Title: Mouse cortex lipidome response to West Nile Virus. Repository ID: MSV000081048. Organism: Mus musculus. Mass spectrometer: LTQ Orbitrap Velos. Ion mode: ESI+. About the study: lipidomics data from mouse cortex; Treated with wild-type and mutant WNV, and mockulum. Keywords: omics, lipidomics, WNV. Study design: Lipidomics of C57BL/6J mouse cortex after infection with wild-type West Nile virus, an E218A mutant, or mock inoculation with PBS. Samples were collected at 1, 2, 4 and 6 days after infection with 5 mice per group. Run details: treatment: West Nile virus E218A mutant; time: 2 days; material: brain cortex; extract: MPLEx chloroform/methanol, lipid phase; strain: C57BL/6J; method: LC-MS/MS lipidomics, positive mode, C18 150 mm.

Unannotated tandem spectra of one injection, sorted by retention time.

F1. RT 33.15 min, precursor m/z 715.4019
strong (>30%): 659.320
medium (5-30%): 603.325 660.299
weak (<5%): 547.149

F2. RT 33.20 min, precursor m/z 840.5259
strong (>30%): 184.073
medium (5-30%): 167.980 207.998 341.305 482.263 681.505 699.513
weak (<5%): 120.966 421.209 633.578

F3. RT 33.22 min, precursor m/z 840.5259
strong (>30%): 822.516
medium (5-30%): 482.289 655.610 681.480 699.515 797.453 804.520
weak (<5%): 184.052 341.303 717.618 753.688 779.599 781.601

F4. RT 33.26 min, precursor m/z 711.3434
strong (>30%): 199.104 264.290 265.127 395.293 399.295 470.420 524.285 530.608 579.431 613.518 637.303 650.943 652.669 669.774 683.726 693.473
medium (5-30%): 377.690 389.265 433.207 443.895 505.695 518.764 537.741 543.364 551.439 569.525 571.445 599.212 612.451 629.159 634.683 659.288 667.600 668.674 678.389 692.521

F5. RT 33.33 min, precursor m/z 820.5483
strong (>30%): 183.939
medium (5-30%): 637.479 679.459 697.632 761.542 777.491 802.571

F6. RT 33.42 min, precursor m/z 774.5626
strong (>30%): 184.048 756.539
medium (5-30%): 633.643 676.648 731.564
weak (<5%): 490.279 651.584 757.506

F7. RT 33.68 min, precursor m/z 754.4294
strong (>30%): 631.413 711.391
medium (5-30%): 206.031 222.987 363.158 443.154 448.311 461.142 532.295 613.457 655.589 736.453 737.517
weak (<5%): 466.275 473.356

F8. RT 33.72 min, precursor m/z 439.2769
strong (>30%): 221.111
medium (5-30%): 219.174 439.277

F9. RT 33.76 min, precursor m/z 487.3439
strong (>30%): 348.351 469.392 470.371
medium (5-30%): 206.023 208.049 386.255 404.286 471.364

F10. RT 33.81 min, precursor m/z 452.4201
strong (>30%): 407.279 417.460 434.240 435.317
medium (5-30%): 153.127 174.156 196.190 220.066 239.122 245.244 262.114 290.094 315.074 343.943 347.204 350.187 355.177 362.424 365.367 366.986 369.203 370.201 392.036 394.245 408.337 411.161 423.474 436.289
weak (<5%): 306.338 380.347 393.104 396.947 410.170 424.171

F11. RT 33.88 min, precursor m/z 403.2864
strong (>30%): 320.197 386.241
medium (5-30%): 169.992 205.990 384.347
weak (<5%): 198.162

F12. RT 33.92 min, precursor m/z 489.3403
strong (>30%): 470.347 471.331 472.298
medium (5-30%): 207.992 348.292 349.315 388.264 405.285 406.237 473.324
weak (<5%): 210.014

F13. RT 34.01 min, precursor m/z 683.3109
strong (>30%): 283.319 399.306 502.453 562.537 639.380 640.232 664.577 665.407 666.350
medium (5-30%): 305.978 315.266 319.295 342.115 343.353 373.052 385.199 397.194 408.178 409.382 421.275 426.272 499.464 506.459 534.455 535.332 538.117 541.364 567.348 585.507 600.725 622.484 623.283 626.707 627.497 641.692 653.125

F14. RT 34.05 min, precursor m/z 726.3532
strong (>30%): 627.537
medium (5-30%): 605.627 628.545 707.538 708.570
weak (<5%): 392.221 584.547

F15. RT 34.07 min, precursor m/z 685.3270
strong (>30%): 296.176 341.263 344.070 426.336 430.019 479.101 498.353 499.420 561.937 568.306 587.617 605.519 625.353 641.096 667.664
medium (5-30%): 179.117 250.210 295.287 335.148 341.911 343.227 370.032 381.215 400.052 439.508 473.492 493.374 494.519 530.556 544.431 548.499 583.266 584.976 592.356 599.313 629.607

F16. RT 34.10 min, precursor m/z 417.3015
strong (>30%): 334.230 400.261
medium (5-30%): 170.035 206.052 417.303
weak (<5%): 278.347

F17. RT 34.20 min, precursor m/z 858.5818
strong (>30%): 840.589
medium (5-30%): 183.969 524.387 673.528 771.493 822.660 858.575
weak (<5%): 362.204 662.433

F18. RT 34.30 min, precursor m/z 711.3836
strong (>30%): 243.265 262.305 264.202 328.996 404.368 456.853 499.445 507.233 531.816 532.545 548.665 570.697 599.204 612.671 613.437 652.657 693.559 704.552
medium (5-30%): 308.343 313.098 385.401 391.360 427.404 433.204 447.340 508.516 529.433 530.787 538.036 585.289 655.605 667.545 679.484 681.291 687.944 692.573

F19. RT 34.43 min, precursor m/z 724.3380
strong (>30%): 286.281 386.280 538.300 583.697 600.656 625.651 626.484 706.564
medium (5-30%): 170.207 186.020 290.150 299.237 313.276 364.435 384.189 403.320 439.385 453.178 481.580 529.265 535.471 565.644 619.736 647.534 675.818 695.374 705.777

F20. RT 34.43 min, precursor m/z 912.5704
strong (>30%): 509.204 510.207 527.214 528.217
medium (5-30%): 124.937 176.992 198.974 373.211 374.215 385.274 583.242 584.245
weak (<5%): 142.948

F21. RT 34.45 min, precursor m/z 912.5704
strong (>30%): 509.179 510.184
medium (5-30%): 385.234 511.170
weak (<5%): 894.564

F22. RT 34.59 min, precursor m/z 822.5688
strong (>30%): 804.608
medium (5-30%): 184.040 402.293 431.280 511.172 518.316 538.048 554.307 655.574 663.435 681.620 698.552 699.748 763.437 764.515 779.623 786.466 805.462
weak (<5%): 615.828 743.526 780.537

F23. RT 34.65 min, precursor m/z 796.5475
strong (>30%): 183.980
medium (5-30%): 676.357 737.510 778.540
weak (<5%): 358.277 496.596 613.703 673.990 677.391

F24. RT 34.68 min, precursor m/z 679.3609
strong (>30%): 231.288 280.149 340.004 341.354 355.436 415.131 432.386 438.140 554.976 596.564 622.670 660.311 661.638
medium (5-30%): 342.651 496.423 540.359 571.732 581.494

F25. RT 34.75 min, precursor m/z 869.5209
strong (>30%): 385.244 386.277 851.502
medium (5-30%): 312.366 369.252 387.466 393.139 466.234 483.487 484.334 485.376 526.413 527.365 585.525 587.400 605.623 622.657 623.582 633.565 684.595 696.601 697.593 728.591 746.757 771.953 782.581 807.646 825.480 826.656 833.608 852.609
weak (<5%): 509.573 640.627 715.646 741.475 861.658

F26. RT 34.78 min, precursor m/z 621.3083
strong (>30%): 509.173 565.214 621.306
medium (5-30%): 241.139 271.164 279.051 335.128 433.132 453.185
weak (<5%): 377.072

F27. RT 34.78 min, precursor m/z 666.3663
strong (>30%): 509.185 621.310
medium (5-30%): 271.205 279.114 335.177 433.153 453.122 565.247
weak (<5%): 223.052

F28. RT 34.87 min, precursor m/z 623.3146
strong (>30%): 567.243 623.308
medium (5-30%): 336.209 433.127 434.123 435.142 510.167 511.190 566.249
weak (<5%): 242.174 271.248 272.160 273.183 335.159 337.155 378.094 379.063 454.180 455.151 509.153

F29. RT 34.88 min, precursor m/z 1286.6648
strong (>30%): 632.435 913.470 1131.568 1152.401 1250.826 1270.136
medium (5-30%): 1228.951

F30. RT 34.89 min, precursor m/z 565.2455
strong (>30%): 509.164
medium (5-30%): 271.184 279.054 335.162 453.113 509.804
weak (<5%): 215.075
